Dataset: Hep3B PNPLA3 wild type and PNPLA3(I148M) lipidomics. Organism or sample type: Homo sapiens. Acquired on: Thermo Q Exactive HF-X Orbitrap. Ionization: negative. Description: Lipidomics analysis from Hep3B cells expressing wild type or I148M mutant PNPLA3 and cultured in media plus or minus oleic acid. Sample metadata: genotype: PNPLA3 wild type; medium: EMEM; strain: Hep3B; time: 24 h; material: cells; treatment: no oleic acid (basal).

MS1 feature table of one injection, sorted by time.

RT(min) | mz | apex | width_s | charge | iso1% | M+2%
0.82 | 222.978 | 9.1e4 | 5 | - | - | -
0.82 | 380.082 | 7.3e4 | 5 | 1 | 15 | -
0.82 | 357.055 | 4.3e4 | 6 | - | - | -
0.83 | 207.836 | 1.2e5 | 3 | - | - | -
0.83 | 205.839 | 1.2e5 | 3 | - | - | -
0.83 | 215.868 | 5.4e4 | 3 | - | - | -
0.87 | 452.923 | 3.0e5 | 6 | 1 | 8 | -
0.87 | 202.928 | 2.7e5 | 6 | - | - | -
0.87 | 241.995 | 2.4e5 | 7 | - | - | -
0.87 | 312.095 | 2.2e5 | 11 | 1 | 10 | -
0.87 | 267.074 | 1.8e5 | 10 | 1 | 11 | -
0.87 | 306.919 | 1.7e5 | 4 | - | - | -
0.87 | 238.931 | 1.6e5 | 4 | - | - | -
0.87 | 264.934 | 1.4e5 | 4 | - | - | -
0.87 | 332.922 | 1.3e5 | 3 | - | - | -
0.87 | 374.907 | 1.3e5 | 4 | - | - | -
0.87 | 298.943 | 1.1e5 | 6 | - | - | -
0.87 | 231.992 | 1.0e5 | 6 | - | - | -
0.87 | 243.062 | 9.5e4 | 11 | - | - | -
0.87 | 510.881 | 8.2e4 | 6 | - | - | -
0.87 | 578.869 | 8.2e4 | 7 | - | - | -
0.87 | 217.976 | 7.8e4 | 5 | - | - | -
0.87 | 310.931 | 7.8e4 | 9 | - | - | -
0.87 | 214.048 | 7.0e4 | 7 | - | - | -
0.87 | 442.894 | 6.9e4 | 5 | - | - | -
0.87 | 369.044 | 6.5e4 | 8 | 1 | 25 | -
0.87 | 400.909 | 6.3e4 | 4 | - | - | -
0.87 | 289.068 | 6.3e4 | 11 | - | - | -
0.87 | 646.856 | 5.9e4 | 7 | - | - | -
0.87 | 308.916 | 5.8e4 | 5 | - | - | -
0.87 | 240.929 | 5.0e4 | 4 | - | - | -
0.88 | 328.979 | 3.7e5 | 7 | 1 | 14 | 9
0.88 | 520.910 | 2.4e5 | 7 | 1 | 8 | -
0.88 | 588.898 | 1.8e5 | 9 | 1 | 10 | -
0.88 | 226.966 | 1.1e5 | 8 | 1 | 16 | 14
0.88 | 656.885 | 1.1e5 | 8 | - | - | -
0.88 | 536.884 | 5.6e4 | 7 | - | - | -
0.88 | 302.101 | 5.6e4 | 6 | - | - | -
0.88 | 604.871 | 5.5e4 | 8 | - | - | -
0.88 | 294.953 | 5.3e4 | 7 | - | - | -
0.88 | 468.897 | 4.9e4 | 6 | - | - | -
0.88 | 714.844 | 4.3e4 | 8 | - | - | -
0.90 | 248.902 | 1.5e5 | 9 | 1 | 11 | -
0.90 | 792.860 | 4.1e4 | 8 | - | - | -
0.90 | 226.994 | 4.0e4 | 8 | - | - | -
0.93 | 242.943 | 1.8e5 | 12 | - | - | -
0.93 | 238.072 | 1.3e5 | 6 | - | - | -
0.93 | 219.878 | 6.5e4 | 10 | - | - | -
0.93 | 724.873 | 6.5e4 | 8 | - | - | -
0.93 | 224.880 | 4.6e4 | 11 | - | - | -
0.93 | 239.092 | 4.2e4 | 8 | - | - | -
0.94 | 227.071 | 3.3e5 | 6 | 1 | 13 | -
0.94 | 222.878 | 1.1e5 | 9 | - | - | -
0.94 | 333.113 | 8.0e4 | 10 | 1 | 24 | -
0.94 | 351.124 | 7.6e4 | 5 | 1 | 19 | -
0.96 | 411.160 | 2.2e5 | 10 | 1 | 31 | -
0.96 | 447.134 | 1.7e5 | 7 | 1 | 23 | 18
0.96 | 211.097 | 1.1e5 | 9 | 1 | 10 | -
0.96 | 517.202 | 9.1e4 | 9 | 1 | 40 | -
0.96 | 543.073 | 9.0e4 | 9 | 1 | 30 | -
0.96 | 220.877 | 6.8e4 | 11 | - | - | -
0.96 | 216.879 | 5.5e4 | 9 | - | - | -
0.96 | 623.244 | 4.7e4 | 8 | 1 | 46 | -
0.96 | 331.224 | 4.2e4 | 6 | - | - | -
0.98 | 242.176 | 2.2e5 | 8 | 1 | 13 | -
0.98 | 922.481 | 7.8e4 | 11 | 1 | 61 | 22
0.98 | 419.111 | 7.4e4 | 10 | - | - | -
0.98 | 525.153 | 4.7e4 | 9 | - | - | -
0.98 | 473.181 | 4.4e4 | 7 | 1 | 32 | -
0.99 | 285.077 | 9.2e4 | 9 | 1 | 17 | -
0.99 | 329.233 | 4.4e4 | 11 | - | - | -
1.01 | 491.192 | 2.0e5 | 9 | 1 | 29 | -
1.01 | 445.187 | 7.9e4 | 8 | 1 | 27 | -
1.02 | 295.155 | 1.1e5 | 9 | 1 | 14 | -
1.02 | 213.055 | 4.6e4 | 13 | - | - | -
1.07 | 258.077 | 7.3e4 | 7 | - | - | -
1.10 | 401.179 | 4.8e4 | 7 | - | - | -
1.12 | 423.164 | 1.0e5 | 8 | - | - | -
1.12 | 365.107 | 8.3e4 | 7 | 1 | 20 | -
1.13 | 293.176 | 3.7e5 | 10 | 1 | 19 | -
1.13 | 239.067 | 4.8e4 | 6 | - | - | -
1.15 | 271.016 | 8.8e4 | 11 | - | - | -
1.15 | 236.105 | 7.6e4 | 9 | 1 | 13 | -
1.15 | 221.154 | 4.9e4 | 10 | - | - | -
1.16 | 297.153 | 2.3e5 | 6 | 1 | 20 | 6
1.19 | 239.129 | 1.6e5 | 8 | 1 | 15 | -
1.21 | 242.082 | 3.1e5 | 8 | 1 | 17 | -
1.23 | 356.075 | 6.6e4 | 8 | 1 | 22 | -
1.24 | 387.287 | 1.8e5 | 8 | 1 | 23 | -
1.26 | 309.174 | 3.6e5 | 8 | 1 | 16 | -
1.27 | 308.075 | 1.3e5 | 9 | 1 | 12 | -
1.34 | 353.200 | 2.2e5 | 7 | 1 | 22 | 7
1.34 | 388.156 | 2.0e5 | 13 | 1 | 29 | 4
1.34 | 293.140 | 8.4e4 | 10 | 1 | 18 | -
1.35 | 502.149 | 8.6e4 | 13 | 1 | 30 | -
1.39 | 397.226 | 1.0e5 | 9 | 1 | 20 | -
1.43 | 441.253 | 5.7e4 | 11 | - | - | -
1.50 | 325.184 | 2.7e5 | 15 | 1 | 19 | -
1.53 | 586.315 | 7.0e4 | 8 | 1 | 37 | -
1.53 | 233.154 | 4.3e4 | 11 | - | - | -
1.56 | 498.263 | 1.8e5 | 7 | 1 | 29 | 6
1.58 | 619.289 | 8.1e4 | 5 | 1 | 27 | -
1.58 | 481.257 | 5.9e4 | 8 | 1 | 37 | -
1.63 | 353.200 | 2.9e5 | 6 | 1 | 18 | 6
1.63 | 346.145 | 6.8e4 | 11 | 1 | 30 | -
1.63 | 415.318 | 5.4e4 | 9 | 1 | 22 | -
1.63 | 221.154 | 5.1e4 | 10 | 1 | 21 | -
1.71 | 397.227 | 2.0e5 | 6 | 1 | 22 | -
1.72 | 433.181 | 8.0e4 | 13 | 1 | 34 | -
1.72 | 452.279 | 5.2e4 | 9 | 1 | 26 | -
1.74 | 512.299 | 3.8e5 | 9 | 1 | 28 | 6
1.74 | 339.200 | 1.3e5 | 26 | - | - | -
1.75 | 441.253 | 1.1e5 | 7 | 1 | 25 | -
1.77 | 424.247 | 1.6e5 | 6 | 1 | 23 | -
1.77 | 391.286 | 9.8e4 | 13 | 1 | 33 | -
1.77 | 557.289 | 4.9e4 | 9 | 1 | 30 | -
1.79 | 485.279 | 5.5e4 | 7 | 1 | 28 | -
1.80 | 612.331 | 7.7e4 | 11 | 1 | 41 | -
1.82 | 524.278 | 3.5e5 | 7 | 1 | 29 | 8
1.82 | 405.186 | 4.2e4 | 12 | 1 | 38 | -
1.86 | 588.331 | 1.7e5 | 9 | 1 | 35 | 7
1.86 | 250.145 | 9.8e4 | 10 | 1 | 19 | -
1.88 | 478.294 | 6.9e4 | 11 | 1 | 24 | -
1.90 | 450.263 | 3.5e5 | 8 | 1 | 23 | -
1.91 | 564.331 | 1.3e5 | 16 | 1 | 34 | 8
1.94 | 552.273 | 6.3e4 | 6 | 1 | 32 | -
1.96 | 471.267 | 9.5e4 | 8 | 1 | 33 | -
1.97 | 476.278 | 1.3e5 | 8 | 1 | 28 | -
1.97 | 557.288 | 5.2e4 | 8 | 1 | 28 | -
2.02 | 526.294 | 5.3e4 | 7 | 1 | 24 | -
2.02 | 391.159 | 4.1e4 | 10 | - | - | -
2.05 | 528.273 | 7.7e4 | 7 | 1 | 38 | -
2.07 | 483.273 | 2.4e5 | 7 | 1 | 22 | 5
2.07 | 264.161 | 7.4e4 | 18 | - | - | -
2.08 | 526.315 | 2.0e5 | 8 | 1 | 25 | 6
2.13 | 438.263 | 7.1e4 | 6 | 1 | 22 | -
2.15 | 337.206 | 1.4e5 | 6 | 1 | 17 | -
2.24 | 552.331 | 7.9e4 | 12 | 1 | 35 | -
2.24 | 502.294 | 5.0e4 | 8 | 1 | 30 | -
2.26 | 451.126 | 1.1e5 | 8 | 1 | 24 | -
2.26 | 383.138 | 5.1e4 | 11 | 1 | 24 | -
2.29 | 464.278 | 8.6e4 | 8 | 1 | 27 | -
2.35 | 590.346 | 5.4e4 | 21 | - | - | -
2.37 | 381.232 | 1.2e5 | 6 | 1 | 24 | -
2.44 | 699.381 | 4.0e4 | 6 | - | - | -
2.46 | 446.906 | 4.3e4 | 99 | - | - | -
2.46 | 427.201 | 4.3e4 | 6 | - | - | -
2.47 | 473.282 | 3.3e5 | 7 | 1 | 37 | -
2.47 | 381.195 | 7.8e4 | 6 | 1 | 31 | -
2.50 | 425.258 | 8.9e4 | 5 | - | - | -
2.50 | 228.905 | 6.7e4 | 27 | - | - | -
2.50 | 264.934 | 5.8e4 | 25 | - | - | -
2.52 | 275.076 | 1.0e5 | 27 | - | - | -
2.52 | 378.918 | 5.3e4 | 102 | - | - | -
2.52 | 304.914 | 4.4e4 | 27 | - | - | -
2.54 | 300.096 | 2.1e5 | 252 | - | - | -
2.54 | 609.322 | 1.1e5 | 11 | - | - | -
2.55 | 670.289 | 8.7e4 | 12 | - | - | -
2.57 | 1035.663 | 1.3e5 | 7 | 1 | 78 | -
2.57 | 676.306 | 1.2e5 | 9 | - | - | -
2.57 | 744.293 | 9.1e4 | 7 | - | - | -
2.57 | 540.564 | 8.4e4 | 12 | - | - | -
2.57 | 544.008 | 7.3e4 | 4 | - | - | -
2.57 | 256.955 | 4.7e4 | 9 | - | - | -
2.57 | 530.303 | 4.3e4 | 5 | - | - | -
2.58 | 608.318 | 3.9e5 | 9 | - | - | -
2.59 | 210.884 | 5.9e4 | 25 | - | - | -
2.59 | 207.931 | 5.3e4 | 12 | - | - | -
2.61 | 299.919 | 1.9e5 | 18 | - | - | -
2.61 | 255.233 | 1.6e5 | 10 | - | - | -
2.61 | 947.612 | 1.6e5 | 5 | - | - | -
2.61 | 314.112 | 8.0e4 | 101 | - | - | -
2.61 | 582.236 | 7.6e4 | 5 | - | - | -
2.61 | 302.832 | 5.9e4 | 15 | - | - | -
2.61 | 326.187 | 5.4e4 | 13 | - | - | -
2.61 | 344.979 | 4.4e4 | 27 | - | - | -
2.63 | 520.266 | 3.1e5 | 7 | 1 | 31 | -
2.63 | 249.978 | 1.5e5 | 10 | - | - | -
2.63 | 348.954 | 6.0e4 | 27 | - | - | -
2.63 | 207.088 | 5.8e4 | 24 | - | - | -
2.64 | 214.387 | 1.6e5 | 8 | - | - | -
2.64 | 588.253 | 9.5e4 | 6 | - | - | -
2.66 | 232.986 | 1.9e5 | 28 | - | - | -
2.66 | 321.210 | 1.3e5 | 8 | - | - | -
2.66 | 447.275 | 5.9e4 | 12 | - | - | -
2.67 | 441.247 | 1.4e5 | 13 | - | - | -
2.67 | 515.263 | 8.5e4 | 12 | - | - | -
2.67 | 233.930 | 4.3e4 | 15 | - | - | -
2.69 | 373.260 | 1.1e5 | 12 | - | - | -
2.70 | 212.979 | 3.7e5 | 25 | - | - | -
2.70 | 573.132 | 5.4e4 | 5 | 2 | 96 | -
2.70 | 280.983 | 4.7e4 | 13 | - | - | -
2.72 | 506.325 | 3.2e5 | 12 | 1 | 46 | -
2.72 | 271.016 | 1.8e5 | 28 | - | - | -
2.72 | 512.363 | 9.8e4 | 9 | - | - | -
2.72 | 709.365 | 8.9e4 | 10 | - | - | -
2.72 | 634.334 | 8.1e4 | 9 | - | - | -
2.72 | 574.421 | 5.5e4 | 10 | - | - | -
2.73 | 641.377 | 2.5e5 | 11 | 1 | 43 | -
2.73 | 288.293 | 7.5e4 | 8 | - | - | -
2.73 | 638.368 | 6.8e4 | 13 | - | - | -
2.73 | 212.881 | 6.6e4 | 23 | - | - | -
2.75 | 297.243 | 5.1e4 | 14 | - | - | -
2.75 | 703.349 | 4.6e4 | 9 | - | - | -
2.76 | 281.249 | 5.4e4 | 12 | - | - | -
2.78 | 553.325 | 1.7e5 | 6 | 1 | 24 | -
2.78 | 384.935 | 1.1e5 | 30 | - | - | -
2.79 | 210.969 | 6.3e4 | 130 | - | - | -
2.79 | 550.315 | 6.1e4 | 11 | - | - | -
2.81 | 491.262 | 1.9e5 | 11 | 1 | 29 | -
2.81 | 546.282 | 1.1e5 | 8 | 1 | 36 | -
2.84 | 423.275 | 7.7e4 | 13 | 1 | 24 | -
2.84 | 413.246 | 4.7e4 | 8 | - | - | -
2.90 | 728.436 | 4.1e4 | 13 | 1 | 44 | -
2.92 | 271.228 | 5.7e4 | 9 | - | - | -
2.95 | 301.217 | 4.7e4 | 11 | - | - | -
2.98 | 339.233 | 1.0e5 | 13 | 1 | 25 | -
2.98 | 467.263 | 5.9e4 | 15 | 1 | 26 | -
3.03 | 524.336 | 1.1e5 | 14 | 1 | 28 | -
3.11 | 599.321 | 2.4e5 | 7 | 1 | 28 | 7
3.11 | 436.283 | 8.9e4 | 8 | 1 | 30 | -
3.14 | 511.304 | 1.1e5 | 8 | 1 | 26 | -
3.16 | 526.352 | 1.5e5 | 12 | 1 | 31 | 6
3.21 | 438.299 | 6.6e4 | 8 | 1 | 23 | -
3.21 | 494.325 | 6.2e4 | 13 | 1 | 30 | -
3.24 | 271.228 | 1.2e5 | 7 | 1 | 18 | -
3.25 | 466.294 | 3.7e5 | 7 | 1 | 25 | 4
3.29 | 552.367 | 4.3e4 | 14 | 1 | 35 | -
3.32 | 664.420 | 4.2e4 | 9 | 1 | 43 | -
3.33 | 580.362 | 6.3e4 | 13 | 1 | 31 | -
3.40 | 492.310 | 6.5e4 | 7 | 1 | 34 | -
3.43 | 511.304 | 4.8e4 | 8 | 1 | 33 | -
3.48 | 327.127 | 5.1e4 | 12 | - | - | -
3.49 | 297.244 | 5.9e4 | 12 | 1 | 21 | -
3.51 | 327.233 | 3.3e5 | 12 | 1 | 22 | -
3.59 | 555.155 | 5.1e4 | 7 | 1 | 56 | 29
3.67 | 384.935 | 1.9e5 | 24 | 1 | 8 | -
3.68 | 253.217 | 1.2e5 | 8 | 1 | 19 | -
3.68 | 353.143 | 9.6e4 | 12 | 1 | 22 | -
3.68 | 398.140 | 5.1e4 | 10 | 1 | 22 | -
3.68 | 368.961 | 4.5e4 | 26 | - | - | -
3.70 | 310.931 | 5.6e4 | 78 | - | - | -
3.81 | 303.233 | 1.7e5 | 12 | 1 | 21 | -
3.82 | 694.430 | 2.0e5 | 24 | 1 | 48 | -
3.84 | 443.263 | 7.3e4 | 13 | 1 | 24 | -
3.84 | 375.275 | 5.6e4 | 7 | - | - | -
3.85 | 228.905 | 6.3e4 | 73 | - | - | -
3.90 | 720.447 | 5.2e4 | 21 | - | - | -
3.93 | 555.155 | 5.4e4 | 6 | - | - | -
3.93 | 207.088 | 5.1e4 | 23 | - | - | -
3.93 | 834.296 | 4.5e4 | 8 | - | - | -
3.96 | 704.337 | 1.5e5 | 11 | 1 | 29 | -
3.96 | 772.325 | 7.8e4 | 10 | - | - | -
3.96 | 698.320 | 7.7e4 | 15 | - | - | -
3.96 | 564.434 | 5.9e4 | 7 | - | - | -
3.96 | 766.307 | 4.9e4 | 16 | - | - | -
3.97 | 636.350 | 3.6e5 | 13 | 1 | 35 | -
3.97 | 1091.726 | 1.3e5 | 6 | 1 | 52 | -
3.97 | 572.331 | 4.4e4 | 13 | - | - | -
3.97 | 340.203 | 4.0e4 | 14 | - | - | -
3.99 | 214.381 | 1.3e5 | 13 | - | - | -
3.99 | 299.919 | 9.7e4 | 17 | - | - | -
3.99 | 902.282 | 5.9e4 | 7 | - | - | -
4.00 | 568.114 | 8.5e4 | 10 | 2 | 71 | -
4.00 | 312.172 | 6.2e4 | 23 | - | - | -
4.00 | 840.312 | 5.8e4 | 10 | - | - | -
4.00 | 594.342 | 5.1e4 | 10 | - | - | -
4.00 | 513.285 | 4.7e4 | 11 | - | - | -
4.02 | 1003.673 | 1.3e5 | 8 | 1 | 61 | -
4.02 | 391.262 | 7.0e4 | 9 | - | - | -
4.02 | 344.979 | 6.1e4 | 14 | - | - | -
4.02 | 280.983 | 4.3e4 | 16 | - | - | -
4.04 | 283.264 | 1.4e5 | 10 | 1 | 29 | -
4.04 | 214.385 | 1.2e5 | 14 | - | - | -
4.04 | 279.233 | 6.1e4 | 12 | - | - | -
4.05 | 469.278 | 3.8e5 | 14 | 1 | 25 | -
4.05 | 610.267 | 1.1e5 | 6 | - | - | -
4.05 | 329.248 | 7.9e4 | 6 | - | - | -
4.05 | 961.626 | 7.7e4 | 5 | - | - | -
4.05 | 210.884 | 6.4e4 | 12 | - | - | -
4.05 | 684.272 | 5.8e4 | 7 | - | - | -
4.05 | 455.282 | 5.5e4 | 12 | - | - | -
4.05 | 243.160 | 4.1e4 | 19 | - | - | -
4.05 | 477.256 | 4.0e4 | 7 | - | - | -
4.06 | 548.297 | 3.5e5 | 7 | 1 | 34 | -
4.06 | 212.979 | 3.5e5 | 31 | - | - | -
4.06 | 232.986 | 2.7e5 | 25 | - | - | -
4.06 | 616.284 | 1.1e5 | 7 | - | - | -
4.06 | 429.283 | 8.3e4 | 5 | - | - | -
4.06 | 264.934 | 7.1e4 | 16 | - | - | -
4.06 | 473.282 | 5.3e4 | 15 | - | - | -
4.06 | 407.169 | 4.9e4 | 15 | - | - | -
4.06 | 632.393 | 4.1e4 | 6 | - | - | -
4.08 | 594.378 | 3.7e5 | 12 | 1 | 33 | 9
4.08 | 480.510 | 6.0e4 | 7 | - | - | -
4.08 | 752.259 | 5.8e4 | 8 | - | - | -
4.08 | 401.083 | 4.6e4 | 4 | - | - | -
4.08 | 834.294 | 4.2e4 | 5 | - | - | -
4.11 | 271.016 | 1.6e5 | 52 | - | - | -
4.11 | 348.954 | 7.6e4 | 6 | - | - | -
4.13 | 210.969 | 5.7e4 | 64 | - | - | -
4.17 | 222.878 | 4.7e4 | 85 | - | - | -
4.32 | 578.346 | 5.0e4 | 18 | - | - | -
4.35 | 828.406 | 4.6e4 | 15 | 1 | 48 | -
4.74 | 552.367 | 6.9e4 | 18 | - | - | -
4.82 | 464.314 | 2.1e5 | 9 | 1 | 27 | -
4.91 | 554.383 | 9.8e4 | 15 | 1 | 28 | -
4.94 | 299.259 | 5.7e4 | 10 | 1 | 23 | -
4.96 | 582.378 | 1.8e5 | 14 | 1 | 32 | 8
4.96 | 466.330 | 6.7e4 | 8 | 1 | 31 | -
5.02 | 494.325 | 7.9e4 | 8 | 1 | 29 | -
5.17 | 635.417 | 8.9e4 | 8 | 1 | 45 | -
5.19 | 400.156 | 6.9e4 | 13 | - | - | -
5.22 | 214.381 | 5.8e4 | 9 | - | - | -
5.31 | 255.233 | 3.6e5 | 6 | 1 | 20 | -
5.31 | 355.158 | 1.8e5 | 13 | - | - | -
5.31 | 371.153 | 1.4e5 | 7 | 1 | 23 | -
5.31 | 743.635 | 8.1e4 | 24 | - | - | -
5.31 | 744.598 | 7.4e4 | 17 | - | - | -
5.32 | 409.311 | 7.1e4 | 18 | - | - | -
5.32 | 214.378 | 5.1e4 | 11 | - | - | -
5.32 | 215.128 | 4.7e4 | 21 | - | - | -
5.32 | 301.238 | 4.4e4 | 8 | - | - | -
5.34 | 236.105 | 5.5e4 | 19 | - | - | -
5.34 | 226.965 | 4.5e4 | 22 | - | - | -
5.34 | 242.176 | 4.4e4 | 19 | - | - | -
5.35 | 816.607 | 1.1e5 | 21 | - | - | -
5.35 | 588.898 | 4.9e4 | 17 | - | - | -
5.35 | 333.095 | 4.3e4 | 21 | - | - | -
5.35 | 400.909 | 4.3e4 | 19 | - | - | -
5.35 | 329.233 | 4.1e4 | 23 | - | - | -
5.37 | 214.384 | 4.8e4 | 6 | - | - | -
5.37 | 566.905 | 4.2e4 | 16 | - | - | -
5.37 | 424.912 | 4.2e4 | 20 | - | - | -
5.38 | 294.950 | 1.0e5 | 22 | - | - | -
5.38 | 550.864 | 6.8e4 | 13 | - | - | -
5.38 | 759.591 | 4.9e4 | 23 | - | - | -
5.38 | 288.936 | 4.3e4 | 20 | - | - | -
5.40 | 795.636 | 1.4e5 | 25 | - | - | -
5.40 | 829.593 | 7.1e4 | 17 | - | - | -
5.40 | 857.598 | 6.7e4 | 20 | - | - | -
5.40 | 738.583 | 5.1e4 | 20 | - | - | -
5.41 | 249.964 | 2.1e5 | 26 | - | - | -
5.41 | 214.382 | 9.0e4 | 6 | - | - | -
5.41 | 841.624 | 6.2e4 | 17 | - | - | -
5.41 | 221.154 | 5.2e4 | 19 | - | - | -
5.41 | 766.621 | 5.1e4 | 17 | - | - | -
5.41 | 269.212 | 4.4e4 | 24 | - | - | -
5.41 | 427.174 | 4.0e4 | 11 | - | - | -
5.43 | 271.016 | 2.3e5 | 27 | - | - | -
5.43 | 232.986 | 2.0e5 | 26 | - | - | -
5.43 | 264.934 | 1.2e5 | 18 | - | - | -
5.43 | 715.613 | 9.5e4 | 23 | - | - | -
5.43 | 508.876 | 7.9e4 | 18 | - | - | -
5.43 | 362.942 | 7.6e4 | 18 | - | - | -
5.43 | 618.851 | 4.6e4 | 19 | - | - | -
5.43 | 462.879 | 4.4e4 | 14 | - | - | -
5.43 | 482.877 | 4.4e4 | 17 | - | - | -
5.43 | 857.571 | 4.1e4 | 14 | - | - | -
5.45 | 839.619 | 2.4e5 | 18 | - | - | -
5.45 | 743.595 | 1.6e5 | 10 | - | - | -
5.45 | 452.922 | 9.8e4 | 18 | - | - | -
5.45 | 563.504 | 9.6e4 | 10 | 1 | 42 | -
5.45 | 398.171 | 9.4e4 | 10 | - | - | -
5.45 | 748.620 | 7.7e4 | 16 | - | - | -
5.45 | 862.595 | 6.9e4 | 17 | 1 | 37 | -
5.45 | 368.961 | 6.9e4 | 26 | - | - | -
5.45 | 560.887 | 4.3e4 | 18 | - | - | -
5.46 | 293.176 | 2.4e5 | 18 | 1 | 23 | -
5.46 | 742.632 | 1.7e5 | 25 | - | - | -
5.46 | 736.585 | 1.6e5 | 25 | - | - | -
5.46 | 446.906 | 1.5e5 | 19 | - | - | -
5.46 | 520.910 | 9.9e4 | 26 | - | - | -
5.46 | 349.236 | 7.6e4 | 11 | - | - | -
5.46 | 417.224 | 5.9e4 | 9 | - | - | -
5.46 | 239.092 | 5.2e4 | 16 | - | - | -
5.46 | 517.148 | 5.2e4 | 10 | - | - | -
5.46 | 670.862 | 4.1e4 | 4 | - | - | -
5.48 | 811.582 | 2.0e5 | 26 | 1 | 49 | -
5.48 | 378.918 | 1.7e5 | 19 | - | - | -
5.48 | 242.943 | 1.6e5 | 25 | - | - | -
5.48 | 514.893 | 1.4e5 | 17 | - | - | -
5.48 | 207.088 | 8.0e4 | 25 | - | - | -
5.48 | 533.143 | 6.0e4 | 13 | - | - | -
5.48 | 760.586 | 5.5e4 | 25 | - | - | -
5.48 | 650.868 | 5.5e4 | 16 | - | - | -
5.48 | 210.884 | 4.9e4 | 26 | - | - | -
5.48 | 250.964 | 4.8e4 | 10 | - | - | -
5.48 | 761.599 | 4.7e4 | 12 | - | - | -
5.48 | 430.929 | 4.4e4 | 9 | - | - | -
5.48 | 239.129 | 4.4e4 | 17 | - | - | -
5.48 | 645.150 | 4.1e4 | 16 | - | - | -
5.49 | 381.174 | 3.7e5 | 13 | 1 | 26 | -
5.49 | 397.169 | 2.9e5 | 11 | - | - | -
5.49 | 316.948 | 2.3e5 | 18 | - | - | -
5.49 | 327.254 | 2.0e5 | 10 | 1 | 25 | -
5.49 | 473.282 | 1.9e5 | 17 | 1 | 30 | -
5.49 | 304.914 | 1.1e5 | 18 | - | - | -
5.49 | 300.975 | 8.7e4 | 18 | - | - | -
5.49 | 440.889 | 8.5e4 | 15 | - | - | -
